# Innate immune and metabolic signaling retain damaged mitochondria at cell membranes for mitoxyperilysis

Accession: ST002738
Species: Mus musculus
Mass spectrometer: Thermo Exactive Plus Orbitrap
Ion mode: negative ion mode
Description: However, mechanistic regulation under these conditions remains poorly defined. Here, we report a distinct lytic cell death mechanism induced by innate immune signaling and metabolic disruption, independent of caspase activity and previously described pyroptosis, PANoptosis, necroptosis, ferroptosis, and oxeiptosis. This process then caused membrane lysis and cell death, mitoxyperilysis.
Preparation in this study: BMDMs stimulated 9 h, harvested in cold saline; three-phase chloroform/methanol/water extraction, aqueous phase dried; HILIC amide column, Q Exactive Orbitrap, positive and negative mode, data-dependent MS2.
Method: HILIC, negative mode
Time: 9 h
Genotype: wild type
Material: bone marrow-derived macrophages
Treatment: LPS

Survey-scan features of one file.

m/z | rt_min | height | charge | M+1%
92.9279 | 0.17 | 2.5e5 | - | -
94.9250 | 0.17 | 1.4e5 | - | -
134.8946 | 0.17 | 1.0e5 | - | -
237.0913 | 0.17 | 1.0e5 | - | -
119.9469 | 0.21 | 1.6e5 | - | -
160.8680 | 0.21 | 1.2e5 | - | -
182.9152 | 0.21 | 6.7e4 | - | -
162.8662 | 0.21 | 5.8e4 | - | -
173.9495 | 0.38 | 4.2e4 | - | -
160.8691 | 0.88 | 4.5e4 | - | -
160.8681 | 1.09 | 1.2e5 | - | -
162.8662 | 1.09 | 5.2e4 | - | -
203.8688 | 1.14 | 5.4e4 | - | -
149.9051 | 1.18 | 1.4e5 | - | -
160.8685 | 1.35 | 8.1e4 | - | -
151.9035 | 1.35 | 5.3e4 | - | -
205.8670 | 1.60 | 4.5e4 | - | -
162.8662 | 1.89 | 5.6e4 | - | -
158.8709 | 1.93 | 3.0e5 | 1 | 0
161.9135 | 1.93 | 5.5e4 | - | -
146.9660 | 2.10 | 5.0e5 | - | -
411.0873 | 2.14 | 7.3e5 | 1 | 26
161.0244 | 2.14 | 4.4e5 | 1 | 7
489.2771 | 2.14 | 3.3e5 | 1 | 28
98.9490 | 2.14 | 2.8e5 | - | -
280.9520 | 2.14 | 2.2e5 | - | -
557.1610 | 2.14 | 9.8e4 | 1 | 38
100.9460 | 2.14 | 8.5e4 | - | -
299.9423 | 2.14 | 8.3e4 | - | -
243.9676 | 2.14 | 4.8e4 | - | -
105.9894 | 2.18 | 7.0e5 | - | -
435.9574 | 2.18 | 2.9e5 | - | -
239.0671 | 2.18 | 6.7e4 | - | -
201.0227 | 2.23 | 8.3e5 | 1 | 6
215.0383 | 2.23 | 4.0e5 | 1 | 9
349.2417 | 2.23 | 3.2e5 | 1 | 18
248.9894 | 2.23 | 2.0e5 | 1 | 9
377.2730 | 2.23 | 1.6e5 | - | -
230.9966 | 2.23 | 1.3e5 | 1 | 8
199.0071 | 2.23 | 9.2e4 | - | -
